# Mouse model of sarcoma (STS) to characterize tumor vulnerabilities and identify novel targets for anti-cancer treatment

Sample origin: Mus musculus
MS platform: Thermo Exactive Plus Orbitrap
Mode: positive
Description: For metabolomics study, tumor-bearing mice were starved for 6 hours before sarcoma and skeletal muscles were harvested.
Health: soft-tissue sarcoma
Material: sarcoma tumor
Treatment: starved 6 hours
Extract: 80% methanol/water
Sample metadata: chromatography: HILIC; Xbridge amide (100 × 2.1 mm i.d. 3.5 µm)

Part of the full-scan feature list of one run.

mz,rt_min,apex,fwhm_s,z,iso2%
344.226,1.49,5.9e5,7,1,4
327.233,1.68,5.5e5,7,1,-
299.259,1.70,9.6e5,6,1,-
295.227,1.70,8.7e5,7,1,-
303.232,1.70,8.0e5,6,1,-
279.232,1.72,3.6e6,6,1,-
277.217,1.72,1.2e6,6,1,-
259.191,1.72,5.4e5,6,-,-
421.318,1.74,2.1e6,11,1,-
288.106,1.74,1.9e6,8,1,4
316.137,1.74,8.7e5,8,1,-
339.290,1.74,7.1e5,8,1,-
393.286,1.76,2.5e7,8,1,3
376.260,1.76,1.3e7,8,1,3
215.158,1.76,7.5e6,8,1,5
206.067,1.76,5.2e6,8,1,8
232.170,1.76,3.8e6,8,1,-
241.174,1.76,2.9e6,8,1,5
272.201,1.76,2.7e6,8,1,-
246.098,1.76,1.1e6,9,1,8
307.217,1.76,1.1e6,8,1,-
405.290,1.76,9.6e5,8,1,-
149.024,1.76,7.7e5,10,-,-
452.322,1.76,7.3e5,8,1,-
270.186,1.76,7.0e5,9,1,-
430.202,1.76,5.7e5,7,1,-
404.207,1.78,1.9e7,7,1,9
300.160,1.78,1.0e7,8,1,2
105.070,1.78,4.4e6,8,1,-
432.238,1.78,3.9e6,15,1,4
116.053,1.78,1.8e6,8,1,5
167.994,1.78,1.4e6,8,-,-
218.067,1.78,9.3e5,8,1,9
360.327,1.78,7.4e5,9,1,-
119.049,1.78,7.2e5,9,1,-
369.170,1.78,6.5e5,9,1,-
281.102,1.78,6.0e5,7,1,-
414.216,1.78,5.5e5,10,1,-
187.127,1.80,4.5e7,8,1,5
387.181,1.80,3.4e7,8,1,3
229.137,1.80,1.0e7,8,1,5
178.036,1.80,4.0e6,8,1,9
88.022,1.80,3.6e6,9,1,6
267.123,1.80,3.3e6,8,1,-
347.248,1.80,2.6e6,10,1,3
121.065,1.80,1.8e6,8,1,-
306.280,1.80,1.2e6,9,1,-
203.122,1.80,9.8e5,8,-,-
220.046,1.80,9.2e5,7,-,-
202.123,1.80,7.3e5,9,1,-
233.111,1.80,6.3e5,8,1,-
91.054,1.80,6.1e5,9,-,-
174.128,1.82,3.4e7,12,1,1
331.217,1.82,2.6e7,8,1,3
225.196,1.82,1.9e7,8,1,1
199.181,1.82,1.3e7,7,1,-
243.128,1.82,1.3e6,7,1,-
256.170,1.82,9.2e5,7,1,-
278.248,1.82,7.3e5,7,1,-
409.162,1.82,6.8e5,10,1,-
348.290,1.82,6.8e5,9,1,-
425.136,1.82,6.8e5,8,1,-
173.111,1.82,6.4e5,7,-,-
371.249,1.83,3.4e6,9,1,3
179.064,1.83,2.7e6,6,1,-
221.075,1.83,2.3e6,9,1,5
280.264,1.83,1.8e6,9,1,-
194.118,1.83,9.4e5,26,-,-
130.032,1.83,9.0e5,9,-,-
272.259,1.83,8.0e5,7,-,-
387.280,1.83,7.6e5,20,1,-
306.243,1.85,1.1e6,9,1,-
175.090,1.85,1.1e6,6,1,-
300.199,1.85,7.3e5,7,2,-
158.097,1.85,5.6e5,6,-,-
171.149,1.87,5.0e7,7,1,-
213.160,1.87,2.5e7,7,1,1
504.338,1.87,1.1e6,11,1,8
88.076,1.87,1.1e6,43,1,-
440.316,1.89,1.6e6,11,1,5
320.259,1.89,1.3e6,17,1,-
258.149,1.91,1.3e6,19,1,-
157.134,1.91,1.1e6,18,1,-
143.118,1.93,7.3e5,20,-,-
101.071,1.93,5.7e5,25,-,-
118.086,1.95,3.8e6,24,1,3
98.975,1.95,2.2e6,11,1,-
124.025,1.95,1.9e6,10,1,15
142.035,1.95,1.6e6,10,1,13
140.002,1.95,1.5e6,11,1,-
165.051,1.95,1.3e6,10,1,14
316.212,1.95,1.0e6,20,1,-
300.290,2.05,5.1e7,18,1,2
282.280,2.05,5.7e6,11,1,1
256.264,2.05,1.2e6,13,1,-
322.272,2.05,9.4e5,17,1,-
308.295,2.07,3.6e6,12,1,2
326.306,2.07,3.3e6,19,1,-
398.306,2.07,6.0e5,13,1,-
314.306,2.07,5.6e5,11,1,-
350.304,2.19,1.7e6,20,1,-
373.379,2.19,7.3e5,13,1,-
433.285,2.19,6.9e5,9,1,-
239.149,2.19,5.9e5,15,1,-
328.321,2.21,1.2e8,13,1,2
362.342,2.21,3.3e6,12,1,3
655.635,2.21,2.4e6,9,1,12
123.055,2.25,9.7e6,17,-,-
352.321,2.25,1.4e6,13,1,3
328.337,2.25,5.8e5,12,1,-
425.374,2.27,6.1e5,12,1,-
284.295,2.29,1.1e7,11,1,2
310.311,2.35,6.4e6,11,1,2
403.342,2.37,9.2e5,8,1,-
362.306,2.37,6.8e5,11,1,-
292.193,2.37,5.8e5,5,2,-
112.896,2.41,6.5e5,8,-,-
338.342,2.43,8.1e6,21,1,3
101.060,2.43,2.2e6,6,-,-
114.066,2.43,5.9e5,24,-,-
356.353,2.47,2.3e6,8,1,3
364.358,2.49,2.9e6,12,1,4
371.291,2.49,9.7e5,14,-,-
409.272,2.51,3.5e6,13,1,6
393.298,2.51,3.3e6,13,1,3
371.335,2.51,6.0e5,11,1,-
83.049,2.53,2.3e6,8,1,-
112.896,2.53,1.5e6,5,-,-
96.922,2.53,7.6e5,7,-,-
144.982,2.53,6.8e5,7,-,-
101.060,2.55,4.4e6,12,1,-
111.044,2.55,2.5e6,14,1,-
371.316,2.57,1.4e8,13,1,3
388.342,2.57,1.9e7,13,1,3
259.191,2.57,6.9e6,14,1,-
129.055,2.57,4.3e6,14,1,1
241.180,2.57,1.9e6,14,-,-
147.065,2.57,1.8e6,14,1,-
354.337,2.57,1.1e6,13,1,-
763.606,2.57,6.9e5,12,-,-
453.405,2.59,6.1e5,9,1,-
143.118,2.67,3.4e6,5,-,-
416.374,2.67,2.1e6,19,1,-
117.102,2.67,1.2e6,5,-,-
100.076,2.67,8.6e5,5,-,-
114.091,2.67,7.8e5,6,-,-
145.097,2.67,6.1e5,4,-,-
203.122,2.67,6.0e5,4,-,-
194.118,2.67,5.9e5,5,-,-
426.358,2.69,3.7e7,5,1,-
400.342,2.69,3.7e7,5,1,3
424.342,2.69,2.6e7,5,1,-
398.327,2.69,1.1e7,5,1,-
428.374,2.69,7.7e6,5,1,5
89.071,2.69,3.2e6,5,-,-
452.374,2.69,2.0e6,5,1,-
422.327,2.69,1.9e6,5,1,-
256.851,2.69,1.8e6,3,-,-
448.342,2.69,1.8e6,5,1,-
384.772,2.69,1.6e6,5,2,-
454.390,2.69,1.5e6,5,1,-
627.535,2.69,1.1e6,6,1,11
88.076,2.69,1.1e6,11,-,-
414.358,2.69,6.5e5,5,1,-
450.359,2.69,6.4e5,5,1,-
205.170,2.69,5.9e5,5,-,-
538.351,2.69,5.9e5,5,1,-
124.059,2.70,1.3e7,6,1,-
243.183,2.70,3.5e6,10,-,-
396.311,2.70,1.9e6,6,1,-
123.050,2.70,1.5e6,5,-,-
123.060,2.70,1.3e6,6,-,-
131.082,2.70,9.7e5,7,-,-
485.359,2.70,7.9e5,7,1,-
836.544,2.70,6.7e5,7,1,25
123.061,2.70,5.5e5,6,-,-
239.149,2.72,2.9e6,7,1,-
123.051,2.72,1.4e6,6,-,-
195.123,2.72,1.2e6,7,1,-
300.202,2.72,1.2e6,7,1,-
372.311,2.74,5.2e6,5,1,3
312.327,2.74,3.9e6,17,1,-
568.340,2.74,3.4e6,10,1,-
283.175,2.74,1.0e6,7,1,-
173.075,2.74,8.5e5,6,-,-
344.228,2.74,7.2e5,7,1,-
544.340,2.76,4.1e6,11,1,-
370.296,2.76,3.8e6,6,1,-
298.097,2.78,8.1e5,6,1,-
480.346,2.80,1.2e6,7,1,4
368.280,2.80,1.1e6,6,1,-
464.314,2.82,2.7e6,7,1,-
526.294,2.82,1.8e6,7,1,-
118.086,2.82,1.5e6,17,-,-
520.340,2.84,1.2e7,13,1,-
466.330,2.84,1.4e6,8,1,4
184.074,2.84,1.2e6,17,1,-
502.294,2.84,7.6e5,6,1,-
438.298,2.88,3.6e6,6,1,3
344.280,2.88,2.1e6,6,1,2
546.356,2.88,8.6e5,15,1,-
522.356,2.90,1.0e7,13,1,-
524.371,2.92,4.3e7,9,1,5
510.356,2.94,1.5e6,8,1,5
538.387,2.94,6.9e5,9,1,6
442.353,2.96,1.5e6,7,1,-
104.107,2.96,7.7e5,29,1,-
552.403,2.96,6.2e5,12,1,7
496.340,2.98,9.3e7,8,1,5
508.376,2.98,7.9e5,11,1,-
518.322,3.00,1.3e6,11,1,-
494.325,3.02,1.5e6,8,1,-
440.337,3.02,9.1e5,8,1,-
480.309,3.04,9.2e5,10,1,-
482.325,3.06,3.5e6,8,1,4
366.373,3.08,3.5e6,17,1,3
482.361,3.08,2.6e6,7,1,4
153.066,3.08,1.7e6,10,1,-
258.149,3.08,1.5e6,12,1,1
416.338,3.08,1.0e6,7,1,4
454.293,3.12,2.9e6,7,1,3
414.322,3.12,5.7e5,9,1,-
316.249,3.14,1.0e6,8,1,2
192.160,3.18,8.8e5,17,1,-
804.554,3.52,2.4e6,23,1,-
440.410,3.52,1.1e6,23,1,4
701.560,3.52,8.9e5,21,1,-
139.050,3.58,3.3e6,8,1,1
159.113,3.58,7.2e5,18,1,-
830.570,3.60,3.7e6,22,1,-
788.523,3.60,6.3e5,23,1,-
220.118,3.62,3.6e6,10,1,1
288.217,3.62,7.0e5,11,1,-
118.086,3.71,1.5e6,55,-,-
780.554,3.75,2.6e6,33,1,-
730.539,3.77,1.4e6,31,1,-
137.046,3.79,7.4e6,5,1,-
136.062,3.81,6.4e5,10,-,-
114.066,3.92,2.1e6,5,1,-
171.149,3.92,7.9e5,52,-,-
137.046,3.96,2.2e7,10,1,-
114.066,3.99,7.1e6,4,1,-
703.575,4.05,9.2e6,26,1,10
756.554,4.09,4.2e6,31,1,-
184.074,4.09,6.9e5,54,-,-
139.050,4.11,7.7e5,14,1,-
118.086,4.14,1.7e6,19,-,-
115.070,4.14,8.3e5,10,-,-
300.290,4.14,7.8e5,12,1,2
114.066,4.16,2.0e7,20,1,-
171.149,4.20,7.0e5,9,-,-
227.125,4.24,5.9e5,18,1,-
268.104,4.27,2.3e6,21,1,1
89.618,4.27,8.6e5,14,-,-
806.569,4.42,2.3e7,36,1,-
89.618,4.42,1.2e6,29,-,-
89.730,4.42,6.4e5,26,-,-
86.096,4.42,5.7e5,103,-,-
171.149,4.51,6.8e5,16,-,-
280.275,4.53,1.5e6,5,1,-
832.585,4.56,1.7e6,35,1,-
372.244,4.58,1.5e6,7,1,3
324.244,4.58,1.1e6,7,1,-
398.259,4.62,1.9e6,7,1,4
358.228,4.62,7.3e5,7,1,-
252.244,4.65,2.0e6,6,1,-
260.186,4.67,1.7e6,20,1,1
294.254,4.70,2.1e6,6,1,-
118.086,4.70,1.3e6,75,-,-
226.228,4.72,7.9e5,7,1,-
224.212,4.77,2.0e6,6,1,-
209.201,4.79,2.8e6,6,1,-
185.111,4.82,1.4e6,7,1,4
86.951,4.82,7.2e5,29,-,-
198.197,4.84,3.8e6,7,1,-
112.051,4.89,6.6e5,26,1,-
130.159,4.98,3.5e6,6,1,-
782.569,5.03,1.4e7,44,1,-
808.582,5.03,4.9e6,75,1,-
170.165,5.03,4.4e6,7,1,-
732.554,5.03,4.3e6,48,1,11
790.574,5.03,6.6e5,42,1,-
86.951,5.08,7.3e5,19,-,-
155.154,5.12,1.2e6,7,1,-
212.176,5.15,2.4e6,10,1,-
84.285,5.19,1.1e6,18,-,-
137.046,5.24,1.4e7,10,1,-
760.575,5.29,2.9e6,49,1,3
792.589,5.29,6.6e5,57,1,-
84.396,5.29,6.0e5,11,-,-
758.569,5.38,2.5e7,47,1,-
84.285,5.38,1.3e6,29,-,-
269.088,5.40,2.3e6,26,1,-
84.396,5.40,5.5e5,19,-,-
784.584,5.63,6.5e6,51,1,12
731.606,5.63,6.3e5,43,1,14
246.170,5.65,7.9e6,27,1,1
171.149,5.89,6.9e5,16,-,-
171.149,5.96,8.2e5,40,-,-
768.590,6.16,8.3e5,58,1,-
794.605,6.19,6.9e5,51,1,10
178.134,6.31,3.0e6,16,1,-
244.093,6.38,7.8e5,24,1,-
112.051,6.41,2.2e6,24,1,-
810.601,6.41,1.1e6,42,1,15
834.601,6.43,1.4e6,41,1,20
166.086,6.52,1.3e7,11,1,-
103.054,6.52,9.6e5,11,-,-
202.180,6.54,4.1e6,20,1,-
188.071,6.54,3.9e6,20,1,1
205.097,6.54,2.6e6,21,1,1
734.570,6.54,1.7e6,33,1,-
132.102,6.56,2.4e6,4,-,-
86.096,6.56,2.2e6,7,-,-
166.086,6.61,1.6e7,11,1,-
120.081,6.63,1.4e7,23,1,-
121.084,6.63,1.2e6,23,-,-
103.054,6.63,1.2e6,14,1,-
86.096,6.67,7.8e6,6,-,-
760.585,6.67,3.2e6,33,1,12
232.154,6.71,1.2e7,14,1,1
267.059,6.73,6.2e5,9,1,-
132.102,6.78,2.9e7,10,1,-
86.096,6.78,1.1e7,7,1,-
133.105,6.78,2.0e6,10,1,-
140.002,6.78,5.6e5,11,-,-
86.096,6.82,1.0e7,5,1,-
146.118,6.82,1.0e6,8,1,-
142.035,6.84,1.1e6,10,-,-
136.062,6.90,8.9e5,28,1,-
124.024,6.90,6.7e5,15,-,-
150.113,6.90,6.3e5,10,-,-
100.112,6.97,1.1e7,4,1,-
86.096,6.97,1.0e7,8,-,-
189.074,6.97,1.0e6,10,1,-
276.181,6.97,8.7e5,8,1,-
101.115,6.99,8.8e5,8,1,-
83.086,6.99,7.7e5,8,1,-
100.112,7.01,1.2e7,8,1,-
118.086,7.01,9.3e6,5,-,-
246.095,7.01,5.6e5,8,1,-
142.035,7.03,1.9e6,13,-,-
158.118,7.03,5.4e5,9,1,-
165.051,7.06,1.5e6,16,-,-
118.081,7.06,6.3e5,8,-,-
119.089,7.08,6.5e6,9,1,-
218.139,7.10,1.1e7,8,1,1
104.053,7.10,7.3e5,8,1,5
118.086,7.12,1.3e8,6,1,-
150.058,7.12,7.6e6,10,1,4
257.147,7.12,6.1e6,8,1,1
140.068,7.12,5.8e6,8,1,-
235.165,7.12,4.7e6,6,1,-
144.102,7.12,3.4e6,8,1,-
133.032,7.12,2.7e6,10,1,4
156.042,7.12,2.5e6,8,1,7
124.024,7.12,2.4e6,13,1,-
273.121,7.12,6.4e5,6,1,7
98.975,7.14,2.8e6,17,1,1
142.035,7.14,2.1e6,6,1,15
140.002,7.14,2.1e6,15,1,-
158.013,7.14,6.0e5,19,-,-
126.021,7.16,1.9e7,5,-,-
194.118,7.16,7.7e5,27,1,-
128.017,7.20,1.7e7,4,-,-
168.044,7.20,3.0e6,7,-,-
128.026,7.20,2.3e6,4,-,-
126.016,7.20,2.3e6,7,-,-
126.030,7.22,7.2e5,10,-,-
126.013,7.22,6.3e5,7,-,-
148.004,7.24,2.8e6,10,-,-
138.055,7.24,2.7e6,11,1,-
126.022,7.26,6.4e8,7,1,5
108.011,7.26,1.0e7,8,1,5
74.096,7.26,9.1e6,6,1,-
143.049,7.26,7.2e6,6,1,4
876.110,7.26,5.5e6,7,1,34
127.021,7.26,5.1e6,9,-,-
688.588,7.26,4.3e6,7,2,-
689.587,7.26,2.7e6,7,1,8
759.609,7.26,1.3e6,6,2,-
629.079,7.26,9.9e5,8,-,-
768.122,7.26,9.0e5,7,2,-
518.093,7.26,7.3e5,8,1,-
822.117,7.26,6.1e5,7,2,-
252.035,7.26,5.9e5,9,-,-
773.077,7.26,5.7e5,9,1,36
251.037,7.28,8.9e7,8,1,9
626.081,7.28,3.1e7,8,1,21
501.066,7.28,3.0e7,8,1,15
127.025,7.28,1.4e7,9,-,-
376.051,7.28,1.0e7,8,1,11
182.081,7.28,7.1e6,8,1,-
751.095,7.28,5.6e6,7,1,25
136.076,7.28,2.3e6,6,1,-
127.019,7.28,2.3e6,10,-,-
813.603,7.28,2.2e6,7,2,-
165.055,7.28,1.7e6,7,1,50
697.102,7.28,1.5e6,7,1,15
626.582,7.28,1.1e6,7,1,18
